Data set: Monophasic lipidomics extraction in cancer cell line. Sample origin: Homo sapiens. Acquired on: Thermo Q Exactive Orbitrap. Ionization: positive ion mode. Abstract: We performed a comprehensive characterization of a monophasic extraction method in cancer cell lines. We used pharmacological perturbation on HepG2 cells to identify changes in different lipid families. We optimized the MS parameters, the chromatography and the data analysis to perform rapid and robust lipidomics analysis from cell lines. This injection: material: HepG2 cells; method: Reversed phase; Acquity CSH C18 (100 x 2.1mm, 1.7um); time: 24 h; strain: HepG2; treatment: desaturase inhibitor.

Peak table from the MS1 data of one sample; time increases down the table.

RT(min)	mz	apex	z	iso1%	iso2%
10.56	1024.7277	3.7e5	1	67	20
10.56	438.3796	2.9e5	-	-	-
10.56	975.4060	2.9e5	1	48	-
10.56	813.6225	2.3e5	-	-	-
10.56	1101.3827	1.9e5	1	45	-
10.57	639.6765	8.8e5	1	45	11
10.57	722.6669	4.1e5	1	49	-
10.57	653.6927	2.7e5	1	49	-
10.58	798.6822	3.0e5	1	51	-
10.60	976.7305	2.3e6	1	67	22
10.60	998.7123	1.8e6	1	59	20
10.60	1118.6720	4.0e5	1	60	-
10.61	492.4056	7.5e5	-	-	-
10.61	634.6145	5.3e5	1	47	-
10.61	772.6678	5.0e5	1	51	-
10.61	652.6248	3.8e5	-	-	-
10.61	373.9119	3.3e5	-	-	-
10.61	958.7197	2.3e5	1	72	-
10.61	794.6496	2.2e5	1	46	-
10.61	874.6705	2.1e5	1	63	-
10.63	366.2643	3.0e6	1	24	-
10.63	748.5862	1.2e6	1	48	14
10.63	380.2800	1.0e6	1	24	-
10.63	804.6489	7.9e5	1	51	-
10.63	770.5691	3.4e5	1	48	-
10.63	303.2257	2.4e5	-	-	-
10.64	774.6020	4.5e6	1	50	13
10.64	602.5876	3.0e6	1	43	-
10.64	796.5836	1.1e6	1	48	-
10.64	996.7335	4.8e5	1	54	-
10.64	849.6832	4.2e5	-	-	-
10.64	947.6600	3.1e5	1	55	-
10.64	626.6089	2.6e5	1	44	-
10.65	707.7031	2.9e6	1	52	14
10.65	721.7188	1.1e6	1	52	12
10.65	665.6924	8.9e5	1	49	-
10.65	974.7512	7.6e5	1	62	-
10.65	642.5800	6.9e5	1	52	-
10.65	824.6528	5.2e5	1	52	-
10.65	960.7350	5.2e5	1	60	24
10.65	916.5424	4.7e5	1	38	-
10.65	664.6310	3.3e5	1	35	-
10.65	679.7080	3.1e5	1	56	-
10.65	698.6300	3.1e5	1	55	-
10.65	982.7170	2.9e5	1	62	-
10.65	493.4090	2.7e5	-	-	-
10.65	846.6238	2.4e5	1	47	-
10.66	695.7029	4.6e6	1	49	13
10.66	800.6176	9.7e5	-	-	-
10.66	628.5524	4.0e5	-	-	-
10.66	558.5615	2.9e5	1	34	-
10.66	782.6072	2.3e5	-	-	-
10.68	832.6634	4.3e6	1	54	16
10.68	948.7351	3.8e6	1	57	19
10.68	616.5643	3.7e6	1	42	10
10.68	970.7168	1.8e6	1	56	20
10.68	638.6177	1.7e6	1	43	10
10.68	792.6699	1.4e6	1	53	16
10.68	1188.1584	8.6e5	1	79	35
10.68	667.6716	6.8e5	1	46	-
10.68	1090.6759	3.8e5	1	71	-
10.68	629.5530	3.2e5	-	-	-
10.68	711.6979	3.0e5	1	52	-
10.68	725.7122	3.0e5	1	56	-
10.68	653.6584	3.0e5	1	52	-
10.68	921.6433	2.9e5	-	-	-
10.68	897.7868	2.8e5	1	74	-
10.68	736.5223	2.4e5	1	50	-
10.69	837.6816	1.9e6	1	58	18
10.69	935.6595	8.9e5	1	56	18
10.69	652.6361	8.3e5	-	-	-
10.69	698.2554	6.4e5	1	62	45
10.69	707.6413	5.3e5	-	-	-
10.69	957.6410	4.2e5	1	44	-
10.69	952.6231	3.8e5	1	51	-
10.69	1055.6186	3.3e5	1	55	-
10.69	848.6349	3.1e5	1	52	-
10.69	653.6308	2.7e5	-	-	-
10.69	1175.5771	2.6e5	1	58	-
10.69	1153.5956	2.6e5	1	70	-
10.69	1008.7565	2.6e5	1	66	-
10.69	650.6083	2.4e5	1	40	-
10.70	600.5566	1.5e6	1	41	9
10.70	850.6321	8.7e5	1	55	16
10.70	605.5122	8.6e5	1	41	-
10.70	565.5199	7.7e5	1	42	-
10.70	650.5725	4.9e5	1	41	-
10.70	823.6661	3.3e5	-	-	-
10.70	854.6614	2.1e5	1	42	-
10.71	664.5883	2.2e6	1	48	-
10.72	909.6437	8.6e5	1	60	16
10.72	885.7870	6.4e5	1	55	19
10.72	714.6040	5.6e5	1	46	-
10.72	1127.5804	3.4e5	1	37	-
10.72	1144.5446	3.0e5	1	66	-
10.72	1024.5859	2.6e5	1	55	-
10.72	1029.6032	2.6e5	1	42	-
10.72	670.6345	2.3e5	1	57	-
10.73	824.6166	3.0e6	1	50	17
10.73	926.6074	1.4e6	1	54	18
10.73	871.7713	1.3e6	1	61	20
10.73	822.6232	1.0e6	1	58	-
10.73	690.6513	5.6e5	1	47	-
10.73	840.6902	3.3e5	1	43	-
10.73	931.6258	3.2e5	1	60	-
10.73	1018.5675	3.1e5	1	60	-
10.73	843.7414	2.7e5	1	68	-
10.73	704.6670	2.7e5	-	-	-
10.73	862.6723	2.1e5	1	50	-
10.74	733.7191	4.0e6	1	53	14
10.74	628.6033	3.5e6	1	49	-
10.74	747.7350	1.2e6	1	51	14
10.74	668.5957	1.0e6	1	48	17
10.74	604.6012	9.7e5	1	41	10
10.74	846.5945	6.0e5	1	49	17
10.74	1046.5671	4.3e5	1	63	-
10.74	623.6140	3.9e5	-	-	-
10.74	1149.5612	2.2e5	1	47	-
10.74	966.5586	2.2e5	1	65	-
10.74	986.7507	2.0e5	1	53	-
10.75	280.1625	2.8e6	-	-	-
10.75	830.6635	8.7e5	1	54	-
10.75	876.6847	4.5e5	1	69	-
10.76	664.6343	3.3e5	1	50	-
10.76	947.6609	2.2e5	1	68	-
10.77	602.5881	5.2e6	1	45	-
10.77	707.7035	4.3e6	1	51	14
10.77	721.7192	1.9e6	1	51	13
10.77	846.6735	1.4e6	1	57	18
10.77	642.5804	1.4e6	1	44	12
10.77	849.6829	4.9e5	-	-	-
10.77	894.6944	2.6e5	1	62	-
10.78	850.6747	8.4e5	1	53	39
10.78	804.6488	3.5e5	-	-	-
10.79	960.7357	3.0e6	1	59	19
10.79	982.7173	1.8e6	1	58	20
10.79	1102.6767	3.6e5	1	67	24
10.81	826.6690	8.7e5	-	-	-
10.81	1152.7997	4.0e5	1	69	22
10.81	1174.7818	2.6e5	1	72	-
10.81	942.7231	2.2e5	1	61	-
10.81	856.6797	8.0e5	1	50	15
10.81	811.6868	4.7e5	1	26	-
10.81	992.7607	2.3e5	1	63	-
10.83	921.6444	1.8e6	1	48	17
10.83	1041.6034	5.5e5	1	54	17
10.83	1161.5627	4.8e5	1	56	17
10.83	1139.5809	4.7e5	1	49	17
10.83	1133.5641	2.3e5	1	53	-
10.83	833.7104	2.2e5	1	80	-
10.84	823.6663	2.4e6	1	59	17
10.84	800.6550	1.4e6	-	-	-
10.84	943.6259	7.2e5	1	53	20
10.84	1035.5869	2.1e5	1	55	-
10.84	1155.5468	2.0e5	1	54	-
10.85	565.5200	9.3e5	1	38	8
10.85	725.4720	2.6e5	1	49	-
10.85	846.6231	2.4e5	-	-	-
10.85	618.6194	2.4e5	1	49	-
10.86	605.5127	1.8e6	1	44	10
10.86	600.5575	1.7e6	1	42	9
10.86	669.5441	6.5e5	1	49	11
10.86	591.5360	6.4e5	-	-	-
10.86	862.6735	5.3e5	1	59	22
10.86	621.4870	2.4e5	1	48	-
10.86	327.2898	2.1e5	-	-	-
10.86	840.6914	6.6e5	1	54	16
10.86	670.6355	4.8e5	1	49	-
10.86	522.4441	2.1e5	1	44	-
10.87	832.6224	3.3e5	1	59	48
10.88	626.5731	2.2e6	1	44	9
10.88	592.5393	2.7e5	1	24	-
10.88	751.4886	2.2e5	1	42	-
10.89	631.5284	1.7e6	1	43	10
10.89	647.5023	2.6e5	1	42	-
10.89	812.7238	2.3e5	-	-	-
10.90	776.6545	1.1e6	1	50	16
10.90	657.5442	4.6e5	1	47	-
10.90	978.7474	2.3e5	1	60	-
10.90	617.5514	2.0e5	1	38	-
10.91	814.6780	2.6e6	1	46	10
10.91	836.6596	1.9e6	1	53	14
10.91	782.6075	1.4e6	1	52	13
10.91	796.6674	8.5e5	1	54	-
10.91	652.5890	8.5e5	1	42	-
10.91	804.5894	3.2e5	1	55	-
10.91	430.8625	3.1e5	-	-	-
10.91	690.6044	3.0e5	1	46	-
10.92	608.5991	8.9e5	1	44	10
10.92	452.8446	6.3e5	-	-	-
10.92	644.5965	3.5e5	1	38	-
10.92	812.6186	3.2e5	1	53	-
10.92	590.5886	2.9e5	1	45	-
10.92	956.6190	2.4e5	1	44	-
10.92	734.7750	2.0e5	1	51	-
10.94	829.7177	1.2e6	1	55	-
10.94	677.6933	1.1e6	1	50	15
10.94	709.7194	6.9e5	1	52	15
10.94	1016.7636	3.1e5	1	67	20
10.94	723.7351	2.9e5	1	50	-
